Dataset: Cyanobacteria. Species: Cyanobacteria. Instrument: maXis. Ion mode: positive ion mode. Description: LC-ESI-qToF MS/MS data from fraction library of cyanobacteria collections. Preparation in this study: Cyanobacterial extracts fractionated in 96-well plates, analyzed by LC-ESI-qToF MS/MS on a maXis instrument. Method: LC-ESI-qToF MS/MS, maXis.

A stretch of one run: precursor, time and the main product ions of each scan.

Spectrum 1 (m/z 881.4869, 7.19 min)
161.0804	128
313.2739	163
403.0995	105
625.2443	163
659.3605	117
660.3617	111
805.5243	121
878.4807	117
879.5135	220
881.4854	999

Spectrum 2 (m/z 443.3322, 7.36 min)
180.0401	100
181.0885	92
240.0119	103
275.1184	84
366.2473	87
370.1505	94
425.2656	84
425.7624	98
441.2663	110
443.3333	999

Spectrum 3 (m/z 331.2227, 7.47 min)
46.9622	65
171.0775	58
237.2256	73
252.1252	65
259.1323	70
260.1169	63
264.9574	64
313.2863	71
329.0762	101
331.2237	999

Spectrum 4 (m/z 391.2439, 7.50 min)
189.0873	80
248.1594	80
262.1798	214
303.0948	95
317.2021	80
324.7473	90
374.2935	116
374.9574	98
389.1688	181
391.2440	999

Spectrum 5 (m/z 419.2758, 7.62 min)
155.0873	93
339.1900	83
339.2926	88
384.1974	83
387.2507	999
388.2502	162
388.2840	95
390.7558	81
417.1411	162
419.2777	391

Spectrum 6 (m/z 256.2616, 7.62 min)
100.0801	83
102.0912	105
135.0025	60
182.1134	51
189.1173	63
218.2012	56
239.1430	53
256.2616	999

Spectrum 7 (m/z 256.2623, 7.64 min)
102.0890	17
139.0728	15
150.0892	15
165.0657	15
170.1001	15
200.2053	14
207.0260	19
215.1044	16
239.1375	13
256.2631	999

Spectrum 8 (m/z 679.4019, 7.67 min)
205.0833	48
239.2359	22
375.1228	18
423.1601	43
497.3091	121
498.3088	59
499.3042	19
499.3407	18
677.4024	29
679.4011	999

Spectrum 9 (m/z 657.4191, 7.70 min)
148.9913	102
165.0876	228
239.1248	213
313.2738	380
367.2782	138
477.3564	999
478.3599	286
495.3638	199
496.3637	106
655.4159	140

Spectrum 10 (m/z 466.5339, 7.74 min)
189.1582	63
207.0116	71
344.2191	65
345.3574	81
401.3015	67
438.2351	68
443.6810	77
463.3009	99
463.7779	64
466.5327	999

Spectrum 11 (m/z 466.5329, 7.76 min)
215.2478	68
249.7292	66
315.6760	70
392.1972	79
397.1675	64
401.1320	77
463.2758	67
463.7796	117
464.3073	117
466.5330	999

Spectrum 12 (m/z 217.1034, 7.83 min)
107.0838	77
162.9703	54
163.0821	97
215.0900	63
217.1045	999
